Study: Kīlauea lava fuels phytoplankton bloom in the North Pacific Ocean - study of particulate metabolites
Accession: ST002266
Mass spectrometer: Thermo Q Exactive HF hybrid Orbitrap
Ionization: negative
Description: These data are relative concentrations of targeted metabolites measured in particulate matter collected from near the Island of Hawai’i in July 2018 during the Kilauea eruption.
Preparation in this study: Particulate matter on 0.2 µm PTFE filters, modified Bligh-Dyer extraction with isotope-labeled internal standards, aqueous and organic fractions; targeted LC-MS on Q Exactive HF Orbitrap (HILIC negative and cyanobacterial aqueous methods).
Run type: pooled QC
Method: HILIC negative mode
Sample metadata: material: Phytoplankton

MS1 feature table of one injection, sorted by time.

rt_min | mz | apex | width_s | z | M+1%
20.11 | 114.9351 | 3.2e5 | 6 | - | -
20.13 | 214.0809 | 2.4e5 | 50 | - | -
20.13 | 162.9761 | 8.7e4 | 9 | - | -
20.14 | 60.8694 | 2.8e5 | 7 | - | -
20.14 | 135.9817 | 7.9e4 | 6 | - | -
20.16 | 121.0510 | 2.0e5 | 14 | - | -
20.16 | 130.0402 | 1.6e5 | 9 | - | -
20.16 | 560.8765 | 9.1e4 | 10 | - | -
20.16 | 348.8811 | 8.6e4 | 4 | - | -
20.16 | 171.0670 | 8.0e4 | 9 | - | -
20.16 | 312.8971 | 6.5e4 | 9 | - | -
20.16 | 199.1700 | 5.9e4 | 8 | - | -
20.18 | 131.0354 | 1.5e5 | 13 | - | -
20.18 | 123.0554 | 8.5e4 | 10 | - | -
20.19 | 172.9764 | 7.8e4 | 19 | - | -
20.21 | 132.0558 | 3.4e5 | 12 | - | -
20.21 | 91.0290 | 3.4e5 | 6 | - | -
20.21 | 145.0511 | 2.6e5 | 19 | - | -
20.21 | 136.0507 | 2.1e5 | 7 | - | -
20.21 | 163.0618 | 1.9e5 | 12 | - | -
20.21 | 148.0508 | 1.7e5 | 10 | - | -
20.21 | 120.0557 | 1.7e5 | 10 | - | -
20.21 | 82.0287 | 1.7e5 | 5 | - | -
20.21 | 157.0513 | 1.4e5 | 10 | - | -
20.21 | 118.0401 | 1.4e5 | 12 | - | -
20.21 | 107.0240 | 1.3e5 | 6 | - | -
20.21 | 82.0399 | 1.2e5 | 6 | - | -
20.21 | 86.0236 | 9.9e4 | 8 | - | -
20.21 | 98.0237 | 9.5e4 | 18 | - | -
20.21 | 134.0351 | 9.4e4 | 4 | - | -
20.22 | 207.9531 | 1.0e5 | 55 | - | -
20.22 | 227.6968 | 8.8e4 | 6 | - | -
20.24 | 61.0095 | 1.3e5 | 29 | - | -
20.24 | 60.9742 | 1.1e5 | 14 | - | -
20.24 | 310.8980 | 7.8e4 | 10 | - | -
20.25 | 213.0737 | 2.3e5 | 10 | - | -
20.27 | 237.1247 | 6.3e4 | 5 | - | -
20.28 | 171.1383 | 8.5e4 | 12 | - | -
20.30 | 60.8694 | 3.3e5 | 6 | - | -
20.30 | 192.9719 | 2.6e5 | 146 | - | -
